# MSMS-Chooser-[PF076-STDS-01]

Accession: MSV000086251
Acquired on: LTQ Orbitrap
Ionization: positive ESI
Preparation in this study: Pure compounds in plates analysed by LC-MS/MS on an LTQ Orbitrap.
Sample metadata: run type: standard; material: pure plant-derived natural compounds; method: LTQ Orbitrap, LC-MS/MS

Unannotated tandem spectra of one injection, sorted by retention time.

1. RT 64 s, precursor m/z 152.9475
top [>70%]	84.9606
mid [10-30%]	102.9708, 130.0175
low [<10%]	56.9658, 63.9827, 93.9530, 102.0230

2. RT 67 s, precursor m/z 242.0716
top [>70%]	242.0714
high [30-70%]	84.9603, 182.0504
mid [10-30%]	160.0687, 180.9842, 181.0479, 181.9871
low [<10%]	54.9832, 85.9639, 159.0652, 162.9740, 198.7656

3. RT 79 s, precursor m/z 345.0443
top [>70%]	229.0144, 285.0406
high [30-70%]	247.0250
mid [10-30%]	84.9602, 200.9833, 211.0033, 267.0296, 303.0509
low [<10%]	154.9415, 182.9729, 218.9942, 232.9277, 250.9388, 257.0092

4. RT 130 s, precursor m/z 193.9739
top [>70%]	135.0440
mid [10-30%]	58.0660
low [<10%]	90.9110, 107.0493, 147.0814, 170.9583

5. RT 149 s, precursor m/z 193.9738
top [>70%]	135.0441
high [30-70%]	58.0660
mid [10-30%]	107.0495
low [<10%]	56.9984, 152.9478, 167.8767, 170.9572

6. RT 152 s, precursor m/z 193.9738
top [>70%]	135.0440
mid [10-30%]	58.0660
low [<10%]	78.9504, 107.0496, 125.9763, 152.9470, 170.9574

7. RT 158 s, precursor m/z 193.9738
top [>70%]	135.0442
mid [10-30%]	58.0661
low [<10%]	73.9020, 107.0495, 143.0238, 170.9575

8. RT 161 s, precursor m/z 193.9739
top [>70%]	135.0443
mid [10-30%]	58.0662, 107.0496
low [<10%]	170.9583, 175.1582

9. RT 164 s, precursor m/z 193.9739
top [>70%]	135.0441
mid [10-30%]	58.0660, 107.0496
low [<10%]	126.1370

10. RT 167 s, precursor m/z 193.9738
top [>70%]	135.0441
mid [10-30%]	58.0660, 107.0495
low [<10%]	64.0165, 152.9482, 170.9578

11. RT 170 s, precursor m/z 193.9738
top [>70%]	135.0441
mid [10-30%]	58.0660, 107.0495
low [<10%]	156.0604, 170.9565

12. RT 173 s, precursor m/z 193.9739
top [>70%]	135.0441
mid [10-30%]	58.0660
low [<10%]	102.9544, 107.0496, 124.9689, 137.8250, 170.9579
